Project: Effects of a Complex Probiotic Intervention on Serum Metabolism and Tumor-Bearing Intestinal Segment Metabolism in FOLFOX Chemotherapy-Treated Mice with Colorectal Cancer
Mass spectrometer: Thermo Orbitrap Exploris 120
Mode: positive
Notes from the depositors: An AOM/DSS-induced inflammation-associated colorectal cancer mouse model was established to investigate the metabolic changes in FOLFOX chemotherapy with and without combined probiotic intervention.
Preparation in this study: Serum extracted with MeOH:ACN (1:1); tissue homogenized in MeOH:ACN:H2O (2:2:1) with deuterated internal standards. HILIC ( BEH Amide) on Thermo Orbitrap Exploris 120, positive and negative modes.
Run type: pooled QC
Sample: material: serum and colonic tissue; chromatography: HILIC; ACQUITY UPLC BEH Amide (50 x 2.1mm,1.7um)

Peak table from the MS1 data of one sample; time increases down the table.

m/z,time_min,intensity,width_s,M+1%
861.548,1.98,2.4e6,3,-
127.031,1.98,1.8e6,4,-
863.562,1.99,3.3e6,3,-
110.409,1.99,2.8e6,4,-
442.351,1.99,2.3e6,4,-
124.086,1.99,2.3e6,4,-
775.479,1.99,1.2e6,3,-
86.096,1.99,6.1e5,3,-
1002.657,2.00,2.6e6,3,-
1001.650,2.00,2.3e6,3,-
554.391,2.00,2.0e6,4,37
594.307,2.00,2.0e6,3,-
515.813,2.00,1.6e6,3,-
496.041,2.00,1.5e6,5,-
124.210,2.00,1.4e6,3,-
1029.627,2.00,1.4e6,3,74
1003.158,2.00,1.3e6,3,-
507.325,2.00,9.9e5,3,-
109.962,2.00,8.9e5,3,-
504.306,2.01,3.3e6,3,25
987.638,2.01,1.2e6,3,-
269.088,2.02,3.4e6,5,12
963.638,2.02,2.7e6,3,-
949.624,2.02,2.6e6,2,43
440.336,2.02,2.2e6,3,-
516.305,2.02,1.9e6,3,-
888.567,2.02,1.4e6,3,-
995.607,2.02,1.4e6,2,-
532.280,2.02,1.4e6,3,-
971.607,2.02,1.0e6,2,-
706.592,2.02,9.6e5,5,-
370.259,2.02,6.3e5,3,-
786.601,2.03,2.5e6,9,43
492.309,2.03,2.4e6,4,-
516.249,2.03,2.3e6,3,-
582.319,2.03,1.7e6,3,-
138.055,2.03,1.7e6,3,-
815.693,2.03,1.2e6,5,58
562.325,2.03,9.7e5,3,32
574.316,2.03,9.7e5,3,31
787.669,2.03,9.4e5,4,45
812.543,2.03,8.2e5,3,-
719.568,2.03,7.7e5,3,39
313.273,2.03,5.7e5,3,-
785.653,2.03,4.8e5,4,60
759.636,2.03,4.6e5,4,-
548.372,2.03,3.5e5,3,-
701.558,2.03,3.0e5,3,-
832.512,2.03,2.8e5,3,-
885.547,2.03,2.7e5,5,-
672.409,2.03,2.6e5,8,-
721.583,2.03,2.6e5,3,-
808.513,2.03,2.4e5,3,-
526.431,2.03,2.3e5,18,-
72.081,2.03,2.1e5,34,-
199.180,2.03,1.9e5,31,-
504.343,2.05,2.6e6,3,27
291.070,2.05,2.3e6,5,11
584.371,2.05,1.8e6,3,37
760.584,2.05,1.8e6,7,46
490.291,2.05,1.7e6,3,-
492.249,2.05,1.5e6,3,-
540.366,2.05,1.5e6,3,37
506.264,2.05,1.4e6,3,-
466.329,2.05,1.1e6,3,25
782.569,2.05,8.9e5,7,-
533.324,2.05,7.9e5,3,-
806.569,2.05,7.8e5,9,48
436.282,2.05,7.5e5,3,-
810.601,2.05,6.8e5,9,47
170.117,2.05,6.4e5,3,-
171.149,2.05,6.2e5,36,-
466.294,2.05,4.9e5,3,-
88.076,2.05,4.7e5,23,-
508.411,2.05,4.3e5,3,-
741.530,2.05,4.3e5,4,66
122.071,2.05,4.2e5,23,-
834.602,2.05,4.1e5,7,43
188.128,2.05,3.7e5,3,-
490.327,2.05,3.6e5,3,-
498.257,2.05,3.2e5,3,-
114.091,2.05,2.9e5,34,-
570.458,2.05,2.6e5,16,-
582.294,2.05,2.4e5,3,-
650.395,2.05,2.3e5,7,-
135.003,2.05,2.3e5,8,-
726.561,2.05,2.2e5,6,-
684.203,2.05,1.9e5,27,-
100.076,2.05,1.4e5,9,-
758.569,2.06,2.9e6,9,51
174.103,2.06,2.8e6,3,-
412.306,2.06,2.5e6,3,25
558.319,2.06,2.5e6,3,33
248.168,2.06,1.6e6,3,-
909.546,2.06,9.0e5,5,51
85.076,2.06,8.2e5,16,-
452.277,2.06,8.2e5,3,-
538.386,2.06,6.0e5,5,35
100.039,2.06,5.7e5,17,-
231.141,2.06,4.9e5,3,-
784.584,2.06,4.6e5,9,-
326.196,2.06,4.5e5,3,-
479.230,2.06,4.1e5,6,-
514.230,2.06,3.9e5,3,-
130.065,2.06,3.4e5,18,-
211.039,2.06,3.3e5,7,-
159.076,2.06,2.9e5,9,-
310.201,2.06,2.9e5,3,-
514.293,2.06,2.1e5,3,-
102.055,2.06,1.8e5,29,-
188.023,2.06,1.6e5,6,-
126.055,2.06,1.5e5,33,-
92.037,2.06,1.4e5,39,-
205.086,2.06,1.2e5,45,-
288.217,2.07,2.6e6,3,17
358.259,2.07,1.7e6,4,18
925.518,2.07,9.1e5,5,46
452.313,2.07,6.1e5,3,-
588.365,2.07,5.2e5,4,38
622.291,2.07,4.6e5,3,-
566.323,2.07,4.3e5,5,26
315.134,2.07,3.8e5,4,-
171.092,2.07,3.7e5,18,-
129.066,2.07,3.7e5,34,-
149.023,2.07,3.4e5,75,-
381.253,2.07,3.0e5,5,-
920.586,2.07,2.8e5,3,-
130.159,2.07,2.2e5,33,-
228.196,2.07,1.7e5,23,-
785.515,2.07,1.7e5,3,-
149.071,2.07,1.5e5,32,-
137.107,2.07,1.1e5,31,-
106.040,2.07,1.1e5,16,-
337.142,2.07,9.8e4,6,-
606.318,2.08,4.9e5,3,-
462.335,2.08,4.1e5,3,-
324.061,2.08,2.9e5,3,-
658.287,2.08,2.4e5,3,-
410.290,2.08,1.7e5,3,-
196.080,2.08,1.6e5,3,-
376.142,2.08,1.5e5,7,-
170.012,2.08,1.2e5,5,-
184.003,2.08,1.2e5,13,-
132.077,2.08,9.7e4,20,-
88.051,2.08,8.3e4,23,-
240.102,2.09,2.3e6,5,17
440.314,2.09,1.3e6,3,23
297.144,2.09,9.5e5,3,-
114.066,2.09,6.3e5,34,-
248.132,2.09,4.0e5,5,-
99.055,2.09,2.7e5,32,-
128.071,2.09,2.0e5,34,-
694.924,2.09,1.5e5,8,-
146.081,2.09,9.9e4,13,-
388.306,2.10,3.1e6,3,24
118.032,2.10,1.1e6,17,-
169.076,2.10,1.0e6,21,13
534.319,2.10,9.3e5,3,29
332.218,2.10,7.5e5,3,19
583.255,2.10,6.4e5,7,44
274.274,2.10,4.5e5,34,20
552.403,2.10,3.8e5,3,-
84.044,2.10,3.1e5,29,-
116.071,2.10,2.7e5,34,-
177.066,2.10,2.7e5,29,-
370.174,2.10,2.2e5,3,-
101.071,2.10,2.0e5,33,-
111.092,2.10,1.8e5,34,-
354.200,2.10,1.6e5,3,-
352.151,2.10,1.5e5,3,-
356.243,2.10,1.4e5,4,-
230.121,2.10,9.9e4,4,-
170.071,2.10,8.4e4,16,-
125.107,2.10,8.2e4,30,-
137.071,2.10,8.1e4,28,-
195.123,2.10,8.1e4,31,-
452.395,2.10,7.5e4,16,-
127.087,2.10,7.3e4,24,-
111.066,2.10,6.6e4,29,-
384.275,2.11,3.1e6,3,21
319.126,2.11,1.0e6,4,15
582.317,2.11,9.5e5,3,-
128.082,2.11,8.6e5,28,-
598.291,2.11,6.6e5,3,29
335.100,2.11,6.2e5,4,14
286.201,2.11,5.4e5,5,17
97.076,2.11,3.4e5,33,-
203.082,2.11,3.3e5,16,-
158.129,2.11,2.8e5,34,-
716.436,2.11,2.3e5,9,69
276.090,2.11,1.8e5,6,-
145.076,2.11,1.3e5,32,-
140.082,2.11,1.1e5,27,-
212.092,2.11,1.0e5,4,-
133.079,2.11,7.9e4,32,-
246.197,2.11,6.2e4,16,-
562.350,2.12,1.7e6,4,31
279.134,2.12,1.6e6,3,-
524.278,2.12,8.7e5,3,-
273.181,2.12,4.4e5,3,-
536.371,2.12,2.7e5,3,-
135.092,2.12,2.0e5,12,-
115.050,2.12,1.1e5,18,-
512.371,2.14,1.1e6,3,28
258.108,2.14,5.2e5,3,-
126.066,2.14,3.8e5,4,-
550.314,2.14,3.4e5,3,-
510.320,2.14,2.7e5,4,-
180.066,2.14,2.0e5,6,-
738.448,2.14,1.8e5,11,78
155.118,2.14,1.7e5,32,-
296.064,2.14,1.6e5,3,-
206.118,2.14,1.2e5,4,-
280.090,2.14,1.2e5,3,-
230.248,2.14,9.4e4,14,-
168.065,2.14,7.6e4,24,-
125.071,2.15,9.6e5,31,-
578.322,2.15,4.2e5,3,-
186.113,2.15,2.6e5,6,-
382.259,2.15,2.0e5,3,-
344.243,2.15,1.4e5,3,-
113.046,2.15,9.8e4,19,-
187.071,2.15,8.1e4,18,-
147.055,2.15,8.1e4,30,-
138.077,2.15,7.6e4,28,-
532.337,2.15,6.8e4,3,-
233.092,2.15,5.9e4,7,-
536.335,2.16,2.2e6,3,28
500.277,2.16,9.2e5,3,28
273.048,2.16,5.0e5,4,-
413.349,2.16,4.1e5,3,-
257.074,2.16,2.8e5,3,-
274.201,2.16,2.5e5,5,-
600.330,2.16,2.2e5,5,30
216.113,2.16,1.7e5,3,-
199.087,2.16,1.3e5,3,-
198.062,2.16,1.2e5,3,-
574.291,2.16,1.1e5,3,-
299.118,2.16,6.9e4,3,-
160.133,2.17,1.5e6,4,9
508.340,2.17,2.7e5,3,-
526.350,2.17,2.4e5,3,-
360.275,2.18,2.0e6,3,20
358.259,2.18,1.5e6,3,22
609.364,2.18,4.8e5,2,-
333.171,2.18,4.4e5,4,-
316.145,2.18,3.8e5,4,-
189.114,2.18,1.7e5,8,-
203.022,2.18,1.3e5,4,-
782.977,2.18,8.7e4,11,-
284.186,2.18,8.7e4,3,-
101.107,2.18,8.5e4,14,-
426.322,2.19,1.1e6,4,25
534.318,2.19,9.1e5,4,-
150.064,2.19,5.7e5,27,-
272.128,2.19,2.7e5,3,-
99.092,2.19,2.6e5,13,-
550.291,2.19,2.4e5,4,-
373.274,2.19,2.2e5,3,-
355.263,2.19,2.2e5,4,-
760.463,2.19,1.7e5,10,69
372.275,2.19,1.3e5,4,-
224.074,2.19,9.6e4,4,-
265.118,2.19,7.1e4,3,-
146.093,2.19,6.3e4,14,-
538.351,2.21,6.6e5,4,29
498.319,2.21,6.2e5,3,-
344.228,2.21,9.6e4,17,-
576.330,2.22,5.3e5,4,26
376.143,2.22,3.4e5,4,20
143.082,2.22,2.5e5,32,-
112.059,2.22,2.1e5,12,-
139.048,2.22,1.9e5,20,-
166.038,2.22,1.8e5,26,-
398.124,2.22,7.6e4,3,-
113.107,2.22,6.6e4,29,-
145.097,2.22,6.4e4,27,-
126.074,2.22,6.1e4,26,-
146.027,2.23,1.3e6,4,-
185.071,2.23,4.6e5,5,-
202.098,2.23,4.2e5,5,11
180.102,2.23,3.4e5,5,-
81.045,2.23,2.7e5,34,-
134.118,2.23,1.5e5,6,-
782.475,2.23,1.2e5,9,-
174.079,2.23,8.8e4,19,-
458.348,2.23,8.2e4,4,-
198.113,2.23,7.3e4,7,-
131.082,2.24,6.5e5,32,6
205.097,2.24,4.6e5,3,-
140.118,2.24,2.2e5,33,-
578.346,2.24,2.1e5,4,-
255.080,2.24,2.0e5,3,-
318.210,2.24,1.9e5,2,-
510.320,2.24,9.7e4,4,-
204.077,2.24,8.8e4,30,-
804.487,2.24,8.3e4,9,93
121.032,2.24,7.7e4,6,-
330.228,2.25,8.2e5,4,15
272.186,2.25,1.2e5,5,-
542.339,2.25,1.2e5,4,86
114.128,2.25,1.2e5,4,-
557.012,2.25,1.1e5,6,100
527.661,2.25,9.4e4,5,78
195.113,2.25,8.5e4,5,-
88.112,2.25,8.1e4,14,-
233.128,2.25,6.7e4,4,-
150.055,2.25,6.4e4,26,-
282.049,2.26,2.8e6,4,9
266.075,2.26,2.5e6,4,10
108.056,2.26,2.3e6,19,6
130.098,2.26,1.1e6,12,5
220.137,2.26,9.5e5,3,-
509.161,2.26,6.5e5,3,-
552.330,2.26,4.4e5,3,28
97.040,2.26,4.3e5,23,-
203.110,2.26,3.2e5,2,-
102.066,2.26,2.4e5,16,-
172.097,2.26,1.7e5,3,-
357.153,2.26,1.3e5,4,-
367.026,2.26,8.7e4,4,-
170.129,2.26,8.4e4,12,-
361.118,2.26,7.2e4,4,-
826.502,2.26,6.5e4,9,81
194.037,2.28,1.3e6,3,-
211.063,2.28,4.8e5,3,-
474.225,2.28,4.4e5,3,-
196.034,2.28,3.8e5,3,-
267.059,2.28,2.3e5,4,-
87.055,2.28,2.3e5,33,-
152.071,2.28,2.0e5,23,-
213.060,2.28,1.4e5,3,-
206.118,2.28,1.3e5,4,-
571.687,2.28,1.1e5,7,79
181.109,2.28,1.0e5,30,-
283.033,2.28,8.2e4,3,-
586.363,2.28,7.0e4,7,87
332.243,2.29,2.3e6,3,-
144.066,2.29,1.3e6,8,6
402.285,2.29,1.2e6,3,21
400.270,2.29,5.2e5,4,-
150.077,2.29,1.4e5,4,-
274.144,2.29,1.0e5,3,-
175.063,2.30,5.1e5,3,-
510.356,2.30,2.3e5,3,-
328.212,2.30,1.1e5,4,-
359.229,2.31,4.0e5,3,-
285.131,2.31,2.5e5,4,-
294.170,2.31,2.4e5,3,-
236.165,2.31,2.3e5,4,-
153.063,2.31,2.3e5,28,-
258.109,2.33,4.4e5,4,-
87.092,2.33,2.8e5,11,-
398.254,2.33,1.8e5,4,-
120.056,2.33,1.5e5,32,-
478.198,2.33,7.4e4,13,-
554.346,2.33,6.9e4,3,-
119.064,2.34,1.1e5,10,-
216.077,2.34,8.6e4,18,-
359.150,2.34,6.9e4,5,-
177.102,2.35,3.0e6,3,11
129.102,2.35,5.4e5,3,-
70.029,2.35,4.8e5,29,-
292.949,2.35,1.3e5,4,-
108.048,2.35,1.3e5,4,-
276.975,2.35,1.1e5,4,-
250.038,2.35,1.0e5,4,-
347.150,2.35,7.1e4,3,-
254.994,2.35,6.5e4,4,-
197.128,2.35,5.8e4,15,-
258.170,2.36,3.8e5,7,-
402.285,2.36,2.9e5,4,-
316.212,2.36,2.9e5,7,17
176.082,2.36,1.5e5,7,-
139.098,2.36,1.1e5,5,-
203.093,2.36,8.2e4,18,-
88.087,2.36,6.9e4,4,-
130.098,2.38,1.5e6,3,-
260.053,2.38,4.1e5,8,-
448.210,2.38,3.9e5,3,-
112.087,2.38,3.1e5,6,-
263.139,2.38,2.1e5,3,-
170.129,2.38,1.4e5,4,-
365.135,2.38,1.3e5,3,-
234.070,2.38,1.1e5,3,-
688.346,2.38,1.0e5,2,-
174.112,2.38,7.7e4,4,-
168.074,2.38,7.4e4,22,-
232.118,2.38,6.7e4,20,-
196.095,2.38,6.2e4,3,-
186.075,2.38,6.1e4,13,-
412.267,2.38,6.1e4,7,-
156.102,2.38,5.8e4,5,-
244.079,2.39,6.7e5,8,9
248.103,2.39,1.7e5,9,-
158.154,2.39,1.6e5,19,-
664.346,2.39,1.3e5,2,-
222.097,2.39,8.0e4,9,-
332.243,2.40,2.2e5,3,-
204.087,2.40,1.9e5,8,-
